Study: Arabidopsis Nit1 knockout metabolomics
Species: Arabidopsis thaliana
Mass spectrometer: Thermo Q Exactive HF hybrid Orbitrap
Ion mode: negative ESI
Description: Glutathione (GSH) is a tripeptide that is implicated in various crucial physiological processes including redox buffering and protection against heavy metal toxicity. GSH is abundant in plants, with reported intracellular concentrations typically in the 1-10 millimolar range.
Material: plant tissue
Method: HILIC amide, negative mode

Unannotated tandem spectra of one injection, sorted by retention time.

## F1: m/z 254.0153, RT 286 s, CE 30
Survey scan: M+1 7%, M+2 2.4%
dominant (50-100%): 61.9870

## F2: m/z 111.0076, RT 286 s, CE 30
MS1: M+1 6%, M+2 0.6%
dominant (50-100%): 83.0126
major (20-50%): 55.0176
minor (5-20%): 111.0076

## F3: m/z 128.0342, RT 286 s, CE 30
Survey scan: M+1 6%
dominant (50-100%): 128.0343
trace (0-5%): 82.0286

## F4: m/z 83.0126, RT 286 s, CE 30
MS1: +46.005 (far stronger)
dominant (50-100%): 55.0176	83.0127
trace (0-5%): 71.0127

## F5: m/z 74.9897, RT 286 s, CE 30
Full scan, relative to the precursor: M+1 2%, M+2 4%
dominant (50-100%): 74.9897
trace (0-5%): 60.9741	72.9742

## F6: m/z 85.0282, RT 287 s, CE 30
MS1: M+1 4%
dominant (50-100%): 55.0176	57.0332
major (20-50%): 85.0283
minor (5-20%): 52.0582

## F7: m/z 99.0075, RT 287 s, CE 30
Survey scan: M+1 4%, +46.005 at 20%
dominant (50-100%): 71.0126
minor (5-20%): 99.0077
trace (0-5%): 53.0020

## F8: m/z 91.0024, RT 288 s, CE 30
dominant (50-100%): 50.0579	52.0018	52.9112	53.9875	59.9829	61.9921	67.9758	69.9444	70.0457	79.9929

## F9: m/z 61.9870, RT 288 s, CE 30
dominant (50-100%): 61.9870

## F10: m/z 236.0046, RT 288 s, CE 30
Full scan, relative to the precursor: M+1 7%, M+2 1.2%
dominant (50-100%): 61.9870
minor (5-20%): 142.9976

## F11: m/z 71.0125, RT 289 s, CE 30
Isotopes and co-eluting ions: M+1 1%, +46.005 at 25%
dominant (50-100%): 71.0125
minor (5-20%): 53.0019
trace (0-5%): 68.9969

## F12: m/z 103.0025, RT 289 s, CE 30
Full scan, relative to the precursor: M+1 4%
dominant (50-100%): 59.0125
minor (5-20%): 103.0027

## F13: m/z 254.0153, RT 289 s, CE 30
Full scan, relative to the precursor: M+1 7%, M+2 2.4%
dominant (50-100%): 61.9870

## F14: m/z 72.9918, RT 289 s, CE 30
dominant (50-100%): 72.9918
trace (0-5%): 50.7011	62.0027

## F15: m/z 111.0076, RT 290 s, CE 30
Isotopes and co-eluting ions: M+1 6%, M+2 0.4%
dominant (50-100%): 83.0126
major (20-50%): 55.0176
minor (5-20%): 111.0078

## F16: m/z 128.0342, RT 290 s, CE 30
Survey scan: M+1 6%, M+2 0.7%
dominant (50-100%): 128.0343
trace (0-5%): 52.0815	82.0286	91.9711

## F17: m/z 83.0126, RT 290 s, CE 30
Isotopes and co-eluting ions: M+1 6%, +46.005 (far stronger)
dominant (50-100%): 55.0176	83.0126
minor (5-20%): 54.2587	66.5110	71.0125	72.3735
trace (0-5%): 77.1745	77.5207

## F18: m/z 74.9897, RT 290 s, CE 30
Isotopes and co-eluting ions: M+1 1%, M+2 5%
dominant (50-100%): 74.9897
trace (0-5%): 60.9741	72.9742

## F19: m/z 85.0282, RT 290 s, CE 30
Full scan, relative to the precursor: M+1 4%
dominant (50-100%): 55.0176
major (20-50%): 57.0334	85.0283
minor (5-20%): 65.4773

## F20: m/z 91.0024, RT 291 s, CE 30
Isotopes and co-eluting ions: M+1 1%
dominant (50-100%): 51.6231	55.4624	56.9479	69.5048	69.9445	73.6758	79.6059	88.4668

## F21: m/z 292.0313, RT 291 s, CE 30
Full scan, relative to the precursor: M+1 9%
dominant (50-100%): 72.9918	100.0028

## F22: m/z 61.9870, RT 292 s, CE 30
dominant (50-100%): 61.9870

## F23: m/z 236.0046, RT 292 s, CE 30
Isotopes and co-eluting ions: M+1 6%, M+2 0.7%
dominant (50-100%): 61.9870
minor (5-20%): 142.9977

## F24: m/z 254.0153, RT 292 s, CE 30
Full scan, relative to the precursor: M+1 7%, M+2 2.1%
dominant (50-100%): 61.9870

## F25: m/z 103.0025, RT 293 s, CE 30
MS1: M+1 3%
dominant (50-100%): 59.0125
minor (5-20%): 103.0024

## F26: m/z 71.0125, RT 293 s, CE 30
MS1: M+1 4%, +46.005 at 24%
dominant (50-100%): 71.0126
minor (5-20%): 53.0020
trace (0-5%): 68.9969

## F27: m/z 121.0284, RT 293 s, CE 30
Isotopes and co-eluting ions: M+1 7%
dominant (50-100%): 121.0284
trace (0-5%): 55.8626	58.4274	61.4611	62.4001	86.1869	87.8738	89.4724	95.0529

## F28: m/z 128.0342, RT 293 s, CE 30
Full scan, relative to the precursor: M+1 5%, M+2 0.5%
dominant (50-100%): 128.0343
trace (0-5%): 62.2452	74.5459	82.0286

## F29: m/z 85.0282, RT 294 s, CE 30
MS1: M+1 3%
dominant (50-100%): 55.0176	57.0332
major (20-50%): 85.0282
minor (5-20%): 73.0564	82.0949

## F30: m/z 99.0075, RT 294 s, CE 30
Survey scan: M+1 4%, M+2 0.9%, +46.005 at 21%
dominant (50-100%): 71.0126
minor (5-20%): 99.0078
trace (0-5%): 53.0020

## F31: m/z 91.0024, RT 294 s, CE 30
dominant (50-100%): 56.6336	77.9956

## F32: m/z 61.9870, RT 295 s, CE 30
dominant (50-100%): 61.9870

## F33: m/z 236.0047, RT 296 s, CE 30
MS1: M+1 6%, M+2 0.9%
dominant (50-100%): 61.9870
minor (5-20%): 142.9977

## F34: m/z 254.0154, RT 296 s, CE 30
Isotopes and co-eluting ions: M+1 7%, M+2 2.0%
dominant (50-100%): 61.9870

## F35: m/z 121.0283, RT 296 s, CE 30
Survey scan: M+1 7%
dominant (50-100%): 121.0284
trace (0-5%): 63.9932	68.9786	91.8952

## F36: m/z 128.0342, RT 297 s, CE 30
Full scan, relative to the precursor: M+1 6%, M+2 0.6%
dominant (50-100%): 128.0343
trace (0-5%): 78.4522	82.0286

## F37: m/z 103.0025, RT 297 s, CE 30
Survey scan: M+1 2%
dominant (50-100%): 59.0125
minor (5-20%): 103.0025

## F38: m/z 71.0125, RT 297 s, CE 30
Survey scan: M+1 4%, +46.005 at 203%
dominant (50-100%): 71.0125
minor (5-20%): 53.0020
trace (0-5%): 68.9969

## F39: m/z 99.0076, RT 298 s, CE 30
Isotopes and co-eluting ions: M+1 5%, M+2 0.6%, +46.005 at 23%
dominant (50-100%): 71.0125
minor (5-20%): 99.0077
trace (0-5%): 53.0019

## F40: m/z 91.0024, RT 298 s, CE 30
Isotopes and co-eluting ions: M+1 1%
dominant (50-100%): 56.1646	59.6483	65.1345	71.2668	71.4081

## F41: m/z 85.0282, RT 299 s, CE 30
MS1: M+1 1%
dominant (50-100%): 55.0176	57.0334
major (20-50%): 85.0284
minor (5-20%): 59.7010	61.0988	61.3519

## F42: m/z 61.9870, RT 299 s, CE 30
dominant (50-100%): 61.9870

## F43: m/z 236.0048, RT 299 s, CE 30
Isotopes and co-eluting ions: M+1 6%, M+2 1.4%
dominant (50-100%): 61.9870
minor (5-20%): 142.9977

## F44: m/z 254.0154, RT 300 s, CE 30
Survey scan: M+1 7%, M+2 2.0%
dominant (50-100%): 61.9870

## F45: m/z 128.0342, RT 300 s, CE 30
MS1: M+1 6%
dominant (50-100%): 128.0343
trace (0-5%): 82.0285

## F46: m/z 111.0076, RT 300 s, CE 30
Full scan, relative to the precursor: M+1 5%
dominant (50-100%): 83.0126
major (20-50%): 55.0176
minor (5-20%): 111.0075

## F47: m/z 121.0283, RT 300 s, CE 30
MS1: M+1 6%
dominant (50-100%): 121.0284
minor (5-20%): 58.5701	63.2374	68.7914	73.0071	114.8302
trace (0-5%): 55.0670

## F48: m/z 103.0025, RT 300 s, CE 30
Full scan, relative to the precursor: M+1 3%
dominant (50-100%): 59.0125
minor (5-20%): 103.0027

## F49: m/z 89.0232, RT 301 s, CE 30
dominant (50-100%): 59.0126	89.0233

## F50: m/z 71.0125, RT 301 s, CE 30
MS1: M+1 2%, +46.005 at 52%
dominant (50-100%): 71.0126
minor (5-20%): 53.0019
trace (0-5%): 68.9969

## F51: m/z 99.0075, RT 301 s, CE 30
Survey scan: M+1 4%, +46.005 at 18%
dominant (50-100%): 71.0126
minor (5-20%): 99.0077
trace (0-5%): 53.0019

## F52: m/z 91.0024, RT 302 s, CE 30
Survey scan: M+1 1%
dominant (50-100%): 52.2289	65.2710	75.3305

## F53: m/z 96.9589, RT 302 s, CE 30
dominant (50-100%): 96.9589
minor (5-20%): 79.9560
trace (0-5%): 78.9577

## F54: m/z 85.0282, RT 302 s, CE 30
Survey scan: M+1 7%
dominant (50-100%): 55.0177	57.0334
minor (5-20%): 56.1381	62.5980	85.0286

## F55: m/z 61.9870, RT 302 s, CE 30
dominant (50-100%): 61.9870

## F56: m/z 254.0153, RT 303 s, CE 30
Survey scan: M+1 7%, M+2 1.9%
dominant (50-100%): 61.9870

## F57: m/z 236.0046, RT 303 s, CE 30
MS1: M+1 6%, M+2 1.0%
dominant (50-100%): 61.9870
minor (5-20%): 142.9977

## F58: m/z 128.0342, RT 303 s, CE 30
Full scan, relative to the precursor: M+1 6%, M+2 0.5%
dominant (50-100%): 128.0342
trace (0-5%): 50.1104	82.0284	103.2083

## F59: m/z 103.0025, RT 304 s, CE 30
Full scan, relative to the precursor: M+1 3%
dominant (50-100%): 59.0125
minor (5-20%): 103.0026

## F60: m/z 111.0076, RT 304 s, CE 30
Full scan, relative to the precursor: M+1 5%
dominant (50-100%): 83.0126
major (20-50%): 55.0176
minor (5-20%): 111.0076
